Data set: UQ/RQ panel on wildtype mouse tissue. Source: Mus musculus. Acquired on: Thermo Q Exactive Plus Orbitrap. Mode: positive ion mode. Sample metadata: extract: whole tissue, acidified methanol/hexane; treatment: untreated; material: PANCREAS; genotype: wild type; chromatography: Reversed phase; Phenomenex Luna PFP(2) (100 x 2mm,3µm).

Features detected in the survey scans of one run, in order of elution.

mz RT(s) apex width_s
844.615 617 1.8e4 3
863.568 618 3.0e4 3
802.482 618 1.9e4 3
829.545 618 1.6e4 1
737.555 618 1.5e4 1
798.604 618 2.8e4 6
731.597 618 3.1e4 14
782.331 618 2.9e4 41
891.633 618 2.0e4 19
607.511 619 2.8e4 2
779.588 619 2.4e4 4
844.605 619 1.8e4 2
862.546 619 3.0e4 3
816.535 619 2.1e4 2
943.479 619 1.8e4 2
907.522 619 2.5e4 1
875.491 619 1.8e4 12
850.495 620 1.8e4 2
828.544 620 3.1e4 4
881.497 620 2.6e4 5
940.502 620 1.7e4 2
850.479 620 2.5e4 3
844.605 621 1.7e4 1
907.527 621 2.2e4 2
779.590 621 2.3e4 2
850.492 621 2.1e4 2
828.546 621 3.0e4 4
862.557 621 2.7e4 2
843.670 621 1.8e4 30
881.510 622 2.3e4 1
900.540 622 1.8e4 2
850.475 622 2.5e4 2
708.502 622 2.1e4 2
926.518 622 1.7e4 1
857.515 622 1.7e4 1
852.549 622 1.9e4 5
766.829 623 1.6e4 1
631.560 623 1.6e4 12
926.518 623 2.0e4 3
943.483 623 1.6e4 6
862.551 623 3.0e4 5
779.586 623 2.5e4 3
815.553 623 2.3e4 9
816.535 623 2.6e4 1
940.504 623 1.8e4 3
863.567 624 2.6e4 2
707.540 624 3.7e4 61
880.593 624 1.8e4 4
850.494 624 2.2e4 1
912.557 624 2.0e4 12
872.480 624 1.8e4 1
863.555 624 1.8e4 1
631.564 624 1.6e4 2
802.463 625 1.7e4 2
691.511 625 3.1e4 31
881.496 625 2.5e4 3
782.870 625 2.4e4 2
798.605 625 2.7e4 5
731.596 625 3.0e4 2
883.511 626 3.7e4 24
850.478 626 2.9e4 8
862.544 626 2.6e4 1
867.505 626 2.0e4 4
737.553 626 1.7e4 1
851.495 626 1.7e4 11
828.543 626 2.7e4 1
795.568 626 2.6e4 5
923.499 626 1.8e4 15
816.534 626 2.2e4 7
708.512 626 2.5e4 10
890.627 627 2.8e4 1
852.551 627 1.9e4 3
820.571 627 1.7e4 2
844.610 627 1.6e4 1
848.446 627 2.6e4 2
779.578 627 2.7e4 4
907.522 627 2.6e4 4
863.571 627 2.5e4 2
942.479 627 2.4e4 3
844.463 627 1.8e4 9
900.543 627 1.8e4 1
884.521 627 3.3e4 19
881.499 627 2.5e4 3
942.489 627 2.0e4 1
866.456 628 2.5e4 1
862.554 628 2.7e4 4
848.466 628 2.0e4 7
737.569 628 1.8e4 5
863.563 628 2.4e4 6
820.583 629 1.9e4 2
872.478 629 1.6e4 4
900.540 629 1.6e4 1
802.461 629 1.6e4 2
874.474 629 2.9e4 4
822.592 629 1.8e4 4
880.596 629 1.8e4 2
942.489 629 2.2e4 5
766.829 629 1.8e4 7
828.533 630 2.7e4 1
926.522 630 1.6e4 2
819.592 630 3.3e4 28
755.573 630 2.7e4 11
872.489 630 2.1e4 2
766.250 630 2.1e4 27
879.575 630 2.0e4 25
705.578 630 3.2e4 46
766.307 630 1.6e4 4
815.704 630 2.6e4 2
866.458 630 2.3e4 1
795.572 631 2.5e4 12
828.545 631 2.9e4 17
900.540 631 1.8e4 2
798.607 631 2.8e4 6
815.682 631 2.5e4 29
862.543 631 2.7e4 2
940.494 631 1.9e4 8
912.553 631 1.7e4 5
758.217 632 1.6e4 4
907.528 632 2.4e4 5
800.662 632 1.6e4 15
802.462 632 1.8e4 2
862.555 632 2.7e4 4
782.870 632 2.4e4 2
880.612 632 2.0e4 2
634.449 632 1.5e4 33
866.484 632 2.3e4 4
731.599 633 2.6e4 4
863.570 633 2.4e4 3
874.491 633 2.5e4 2
787.489 633 1.7e4 2
881.511 633 2.5e4 3
824.469 633 1.8e4 5
862.543 633 3.3e4 2
607.498 634 3.9e4 20
877.564 634 2.7e4 1
940.497 634 1.6e4 1
815.682 634 2.1e4 2
815.706 634 2.6e4 2
852.550 635 1.7e4 2
850.495 635 2.3e4 2
883.503 635 2.9e4 2
798.610 635 2.6e4 3
731.603 635 2.6e4 2
649.517 635 3.5e4 14
880.595 636 1.7e4 7
867.504 636 1.6e4 5
815.682 636 2.5e4 6
862.541 636 2.4e4 1
939.474 636 1.5e4 2
911.557 636 3.1e4 12
737.568 636 1.8e4 10
829.528 636 1.6e4 3
852.528 636 1.5e4 1
862.551 637 2.7e4 1
857.511 637 1.6e4 2
912.550 637 1.6e4 4
940.499 637 1.7e4 5
608.513 637 1.9e4 25
881.512 637 1.7e4 3
737.558 638 1.7e4 1
731.594 638 2.7e4 3
850.495 638 2.3e4 4
900.544 638 2.0e4 12
824.472 638 1.5e4 1
874.477 638 2.3e4 3
863.565 639 2.8e4 13
850.478 639 2.3e4 1
923.501 639 1.6e4 5
890.622 639 2.3e4 4
822.591 639 1.8e4 7
926.519 640 2.0e4 14
907.530 640 3.0e4 9
844.604 640 1.7e4 1
731.594 640 2.7e4 5
755.567 641 2.2e4 2
815.554 641 2.3e4 14
850.495 641 2.1e4 1
607.497 641 3.1e4 5
879.572 641 1.5e4 2
867.511 641 1.6e4 2
823.593 641 1.6e4 1
925.510 641 2.6e4 5
755.577 641 2.5e4 3
843.670 641 1.8e4 14
822.591 641 1.6e4 1
881.512 641 1.6e4 2
814.666 642 3.4e4 28
779.564 642 3.9e4 23
866.481 642 2.4e4 4
852.548 642 1.7e4 2
839.547 642 3.7e4 30
850.475 642 2.8e4 2
824.464 642 1.8e4 6
890.458 642 1.5e4 1
755.566 642 2.3e4 5
890.621 642 2.0e4 1
875.499 642 1.9e4 2
884.522 642 2.8e4 8
862.550 642 2.6e4 5
908.524 642 1.9e4 20
879.585 643 2.1e4 1
890.613 643 2.0e4 3
782.868 643 2.5e4 5
798.589 644 2.5e4 2
820.577 644 2.0e4 1
883.509 644 3.3e4 5
848.464 644 1.9e4 5
875.490 644 2.1e4 17
850.494 644 2.0e4 2
737.563 644 1.6e4 3
881.510 644 2.0e4 5
782.808 644 1.5e4 3
731.598 644 2.5e4 1
815.681 644 2.2e4 3
900.521 644 1.8e4 1
828.540 645 2.6e4 1
925.519 645 2.5e4 2
890.467 645 1.5e4 1
940.495 645 1.7e4 2
825.461 645 1.5e4 8
862.540 645 2.7e4 1
708.503 645 2.1e4 1
866.455 645 2.4e4 2
923.497 646 1.6e4 4
824.443 646 2.3e4 1
815.550 646 2.1e4 4
872.485 646 1.6e4 2
830.557 646 3.5e4 2
867.503 646 1.7e4 5
779.567 646 3.4e4 1
900.524 646 1.7e4 1
867.486 647 1.6e4 2
652.539 647 3.7e4 2
850.492 647 2.2e4 4
777.551 647 3.2e4 37
877.563 647 2.4e4 1
795.569 647 2.7e4 17
831.564 647 2.2e4 4
890.615 647 1.9e4 2
822.589 647 1.8e4 3
850.471 647 2.3e4 2
880.593 647 2.0e4 10
883.498 648 3.0e4 3
815.680 648 2.5e4 17
861.534 648 3.5e4 2
782.330 648 1.8e4 3
890.604 648 1.8e4 8
829.535 648 1.6e4 3
758.213 648 1.5e4 7
899.505 648 1.8e4 5
828.552 648 2.5e4 1
879.573 648 1.7e4 10
940.502 648 2.0e4 4
798.605 649 2.5e4 3
862.549 649 2.4e4 3
755.574 649 2.5e4 4
828.540 649 2.6e4 1
820.564 649 1.8e4 1
874.493 649 1.9e4 2
782.869 649 2.2e4 3
737.570 649 1.7e4 4
862.539 649 2.8e4 1
877.576 649 2.7e4 5
824.439 649 2.6e4 2
822.590 650 1.8e4 8
900.541 650 1.9e4 9
875.489 650 1.6e4 2
829.539 650 1.5e4 7
912.549 651 1.8e4 3
939.473 651 1.6e4 17
881.507 651 1.8e4 1
907.530 651 2.4e4 8
737.567 651 1.8e4 3
862.530 651 2.6e4 2
828.550 651 2.4e4 2
815.553 651 1.7e4 2
843.672 651 1.6e4 37
731.593 652 2.5e4 8
705.575 652 2.2e4 20
867.505 652 1.7e4 3
825.461 652 1.7e4 5
705.585 652 2.2e4 2
607.498 652 2.1e4 1
943.480 652 1.7e4 5
802.468 653 1.6e4 3
850.471 653 2.5e4 1
863.546 653 1.7e4 1
826.472 653 1.6e4 3
861.544 653 3.5e4 8
866.481 653 2.0e4 1
820.571 653 1.7e4 3
755.561 653 2.3e4 4
777.553 653 2.8e4 7
926.518 653 2.1e4 8
731.602 653 2.1e4 2
945.474 653 1.8e4 1
798.609 654 2.8e4 4
708.515 654 2.0e4 2
861.534 655 3.7e4 3
862.525 655 2.7e4 3
755.565 655 2.5e4 8
850.473 655 2.4e4 1
872.486 655 1.7e4 1
880.593 655 1.8e4 7
867.483 655 1.7e4 5
877.560 655 1.8e4 3
881.511 655 1.9e4 2
945.486 656 2.0e4 2
758.213 656 1.6e4 3
866.455 656 3.0e4 7
798.610 656 2.6e4 1
848.468 656 2.5e4 5
908.521 656 2.1e4 4
892.480 656 2.0e4 4
800.467 656 1.6e4 1
819.592 656 2.6e4 5
823.460 656 1.9e4 5
842.464 656 1.8e4 1
737.569 656 1.6e4 4
815.551 656 2.0e4 9
907.519 656 2.1e4 1
875.487 656 2.0e4 6
883.508 657 3.7e4 14
816.433 657 1.6e4 9
872.469 657 2.0e4 2
798.591 657 2.2e4 6
872.489 657 1.6e4 2
851.466 657 2.0e4 1
850.460 658 3.5e4 6
912.539 658 3.4e4 10
894.470 658 2.3e4 5
907.528 658 2.0e4 5
863.529 658 3.0e4 2
912.546 658 2.5e4 4
808.472 658 2.1e4 1
908.517 658 2.0e4 2
779.566 658 2.8e4 4
826.469 658 2.3e4 3
820.450 658 2.1e4 6
772.445 658 3.3e4 4
852.478 658 2.0e4 4
760.218 658 1.6e4 37
845.473 658 1.6e4 3
781.446 658 4.4e4 2
893.466 658 2.6e4 3
819.446 658 1.7e4 7
848.446 659 3.3e4 4
875.465 659 2.5e4 2
867.503 659 1.9e4 2
901.518 659 1.7e4 1
923.499 659 1.6e4 1
823.448 659 3.8e4 7
846.464 659 3.2e4 8
839.560 659 3.1e4 2
914.526 659 1.9e4 5
842.461 659 1.8e4 3
874.462 659 3.2e4 13
892.464 659 2.9e4 5
851.462 659 2.6e4 2
853.482 659 1.7e4 3
800.465 659 2.7e4 9
802.479 659 2.3e4 2
945.488 659 3.6e4 8
844.471 659 2.1e4 5
680.479 659 1.8e4 15
939.479 659 1.6e4 6
796.449 659 1.6e4 3
832.460 659 1.5e4 2
798.439 659 4.4e4 6
849.474 660 1.9e4 4
854.475 660 1.6e4 8
917.470 660 1.5e4 4
880.600 660 1.5e4 3
942.482 660 3.0e4 23
847.474 660 2.8e4 5
779.571 660 2.3e4 1
870.473 660 1.8e4 3
808.472 660 2.2e4 1
853.460 660 2.1e4 2
852.476 660 2.3e4 3
777.558 660 2.2e4 1
845.472 660 1.8e4 5
815.706 660 2.2e4 2
803.502 660 1.5e4 4
864.512 661 2.4e4 4
867.512 661 1.8e4 2
908.515 661 1.8e4 3
773.428 661 2.4e4 2
817.435 661 1.7e4 15
892.471 661 2.5e4 1
869.473 661 2.0e4 8
828.539 661 2.0e4 7
881.510 661 1.9e4 8
913.531 661 2.8e4 6
903.574 661 2.6e4 3
868.493 661 1.6e4 2
863.517 662 3.2e4 2
800.443 662 3.2e4 1
825.450 662 2.4e4 3
781.445 662 4.3e4 4
